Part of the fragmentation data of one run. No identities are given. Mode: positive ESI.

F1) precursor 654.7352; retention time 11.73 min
m/z: 186.0647 196.1115 197.1661 210.1221 211.1961 214.1431 214.9511 228.1077 314.1648 328.1953 427.2005 441.2342 442.2035 527.2140 528.2457 541.3230 542.2814 626.3715
relative abundance: 546 6680 1153 10000 1067 4658 426 2269 1371 589 1842 2091 509 1470 765 2810 1079 2164

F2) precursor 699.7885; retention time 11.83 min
m/z: 196.1261 210.1143 214.1080 228.1445 441.2604 541.2678 654.3290 655.3209 656.3896
relative abundance: 594 1503 603 303 226 393 10000 2598 353

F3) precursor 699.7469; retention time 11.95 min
m/z: 196.1381 210.1779 214.0867 228.1398 441.2368 541.3080 626.3613 654.3498 655.3074 656.3886
relative abundance: 468 1049 330 328 237 365 264 10000 2593 332

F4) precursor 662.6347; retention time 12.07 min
m/z: 196.1190 218.0783 236.0686 254.0240 336.1405 337.1578 338.1562 354.1184 367.2663 449.2046 450.2422 467.2703 549.2461 550.2886 551.1913 562.2783 654.3182 655.3625
relative abundance: 286 1503 273 240 9492 2054 376 837 309 3459 812 213 10000 2198 406 231 894 287

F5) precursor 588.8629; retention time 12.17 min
m/z: 222.1720 274.1641 275.1319 290.1457 292.2010 294.3335 296.3084 297.3038 308.1743 310.2173 336.2430 351.3967 479.4035 480.3828 481.3797 492.4409 570.5140 571.4260
relative abundance: 873 897 919 1621 2654 923 4014 882 1243 1609 800 1092 10000 3059 1152 1208 2917 789

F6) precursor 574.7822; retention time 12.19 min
m/z: 296.3014 314.3552 340.2821 392.3464 420.3231 421.3357 438.3432 452.3605 487.4408 488.4833 494.3842 512.3875 520.4117 538.4155 539.4130 556.3876 557.4113 558.3999
relative abundance: 2595 1638 443 778 4141 1241 1008 914 606 627 767 468 1014 1338 632 10000 3464 629

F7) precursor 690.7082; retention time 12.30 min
m/z: 218.1118 232.1270 233.1264 336.1552 337.1798 350.1838 351.1617 354.1572 368.1748 463.2628 464.2446 477.2501 563.3033 564.2532 565.1973 577.2760 578.2443 579.2509
relative abundance: 875 1484 539 4626 582 9434 2278 631 1157 3250 739 1758 10000 1873 378 5010 1332 407

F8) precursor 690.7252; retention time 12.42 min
m/z: 218.0993 232.1090 336.1757 337.1514 350.1834 351.1347 352.1534 364.1887 368.1862 463.2516 464.2115 477.2399 524.2734 563.2509 564.2618 565.2864 577.2799 578.2571
relative abundance: 524 1783 5010 722 10000 2073 370 762 925 2952 756 1594 440 8848 2180 375 5781 1670

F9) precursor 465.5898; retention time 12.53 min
m/z: 140.1106 230.0221 283.1152 296.3599 324.3346 350.3234 362.2242 379.1158 386.0856 411.3029 421.2384 422.3072 446.1781 446.4526 447.1124 447.3701 448.2746 449.4526
relative abundance: 1765 1595 2966 3823 1775 3059 2426 2175 2834 3777 4514 3845 2722 2737 7407 2341 10000 5703

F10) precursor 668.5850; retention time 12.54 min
m/z: 196.0616 200.1113 210.1142 211.1147 214.1000 228.1615 328.1764 337.1290 339.0706 441.2300 455.2819 459.1574 541.2484 542.1781 555.2574 599.2739 640.3448 641.3640
relative abundance: 1974 765 10000 779 1295 3967 510 821 433 2152 961 542 4141 641 1174 476 1372 482

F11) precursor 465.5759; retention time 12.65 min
m/z: 170.1099 296.3207 324.2762 338.3195 354.3064 366.4106 403.2016 404.3498 409.4553 420.3411 421.2224 422.2562 423.2572 425.3130 446.2804 447.2582 448.2836 449.3173
relative abundance: 412 913 524 685 776 798 366 347 357 482 1182 765 967 413 2522 10000 4128 1764

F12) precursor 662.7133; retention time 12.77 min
m/z: 336.1711 348.1973 349.1333 434.2300 435.2057 449.2037 462.2223 463.2430 464.2944 477.1804 530.2672 531.3014 548.2925 549.2952 563.2036 576.2487 577.1624 634.3732
relative abundance: 746 3201 872 6021 1346 1725 9497 3181 1009 723 3813 1165 10000 2578 942 7881 1498 1003

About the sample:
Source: Fungi
Mass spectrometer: amaZon X
Preparation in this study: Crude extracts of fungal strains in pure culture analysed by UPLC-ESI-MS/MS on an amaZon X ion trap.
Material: crude extract of pure fungal culture
Setting: root endosphere isolate
Method: UPLC-ESI-MS/MS, amaZon X
Dataset: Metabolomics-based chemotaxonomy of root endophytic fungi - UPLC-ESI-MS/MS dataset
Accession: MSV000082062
